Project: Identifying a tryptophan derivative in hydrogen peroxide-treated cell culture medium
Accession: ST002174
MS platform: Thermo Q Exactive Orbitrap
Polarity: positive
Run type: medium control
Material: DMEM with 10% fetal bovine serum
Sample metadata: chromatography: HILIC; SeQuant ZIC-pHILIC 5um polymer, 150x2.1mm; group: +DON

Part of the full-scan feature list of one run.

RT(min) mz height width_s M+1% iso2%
9.71 123.0403 7.1e5 73 10 -
9.71 97.9918 3.4e5 53 - -
9.79 166.0528 2.1e7 11 6 5
9.79 188.0347 3.3e6 10 3 3
9.79 172.0666 1.7e6 10 - -
9.79 234.0764 1.6e6 46 5 -
9.79 149.0264 1.2e6 10 3 3
9.79 213.0152 3.7e5 10 - -
9.86 203.0520 3.9e6 20 4 1
9.95 164.0666 4.4e5 56 3 9
9.98 122.0845 8.3e5 6 - -
9.98 121.0875 3.1e5 6 - -
10.00 304.0994 4.9e5 11 9 -
10.03 147.0221 5.0e5 11 3 6
10.07 282.1175 1.8e6 16 8 1
10.07 205.0679 9.8e5 9 3 -
10.07 287.1279 2.9e5 14 6 -
10.10 168.0764 1.4e6 10 5 -
10.10 177.0877 9.8e5 8 - -
10.12 284.1331 3.1e5 14 10 -
10.14 183.0860 2.9e5 11 5 -
10.17 310.1123 9.7e5 11 9 2
10.19 199.1801 3.4e5 29 8 -
10.26 169.1333 4.3e5 13 7 -
10.36 342.0433 2.9e5 17 - -
10.38 185.1645 1.7e6 18 8 -
10.38 338.0491 1.0e6 17 - -
10.38 340.0463 7.8e5 17 - -
10.38 336.0522 4.4e5 17 - -
10.42 711.0682 3.8e6 16 9 -
10.42 717.0593 1.9e6 16 5 40
10.42 179.0402 1.8e6 14 - -
10.42 177.0432 1.7e6 16 - -
10.42 181.0372 5.0e5 16 - -
10.42 552.0589 4.6e5 14 - -
10.42 553.0573 4.2e5 14 - -
10.42 446.0525 4.1e5 13 - -
10.42 551.0604 3.4e5 13 - -
10.42 444.0554 3.2e5 14 - -
10.44 713.0652 4.5e6 14 9 79
10.44 709.0713 1.7e6 16 10 -
10.44 707.0743 4.0e5 16 - -
10.44 554.0558 3.3e5 14 - -
10.49 122.0812 2.3e6 23 - -
10.49 348.0692 6.5e5 15 - -
10.52 314.1450 1.1e6 14 - -
10.52 124.9998 9.6e5 7 - -
10.52 212.1752 7.0e5 20 - -
10.52 440.0598 6.5e5 11 9 -
10.52 309.1281 3.4e5 15 - -
10.54 198.0967 1.2e6 12 - -
10.54 259.0354 5.7e5 14 - -
10.57 258.1843 6.4e6 14 9 -
10.57 446.1580 1.2e6 12 20 -
10.57 257.9595 4.1e5 14 - -
10.57 445.1616 3.8e5 11 - -
10.57 305.0835 2.8e5 12 - -
10.60 258.1091 8.2e8 14 9 1
10.60 104.1072 1.1e7 14 4 -
10.60 362.0825 9.5e6 14 7 3
10.60 515.2116 9.2e6 7 17 3
10.60 262.1019 8.7e6 10 2 -
10.60 284.1055 4.5e6 12 6 -
10.60 526.1960 3.7e6 9 47 -
10.60 184.0729 3.5e6 14 4 -
10.60 361.0861 2.1e6 14 - -
10.60 257.8829 1.9e6 12 9 -
10.60 269.0938 1.9e6 9 24 -
10.60 261.6037 1.7e6 10 - -
10.60 397.6450 1.7e6 9 34 -
10.60 258.3340 1.6e6 16 10 -
10.60 262.6036 1.3e6 10 17 -
10.60 124.9998 1.2e6 7 - -
10.60 283.1092 7.9e5 16 - -
10.60 654.7473 5.6e5 9 83 -
10.60 534.1849 4.1e5 7 - -
10.60 794.2954 3.3e5 7 - -
10.60 257.8095 3.0e5 12 - -
10.60 434.6129 2.9e5 7 - -
10.60 98.9846 2.9e5 6 - -
10.64 336.0862 5.2e6 17 6 3
10.64 537.1934 4.9e6 9 18 -
10.64 277.0827 9.7e5 11 - -
10.64 113.1075 6.7e5 16 - -
10.64 405.6337 5.2e5 11 33 -
10.64 258.3379 4.4e5 16 - -
10.64 86.0969 3.7e5 16 - -
10.64 332.5608 3.4e5 11 - -
10.64 664.1149 3.0e5 11 - -
10.64 408.6425 2.8e5 7 - -
10.66 296.0650 1.4e6 12 8 -
10.66 170.1648 7.9e5 21 - -
10.66 133.0735 6.7e5 5 - -
10.66 389.1783 6.3e5 9 - -
10.66 102.1280 5.0e5 11 - -
10.66 120.0891 4.2e5 11 - -
10.66 258.2583 3.7e5 19 - -
10.69 120.0655 3.1e7 12 3 -
10.69 280.0910 2.1e7 12 7 1
10.69 125.0759 6.9e6 12 - -
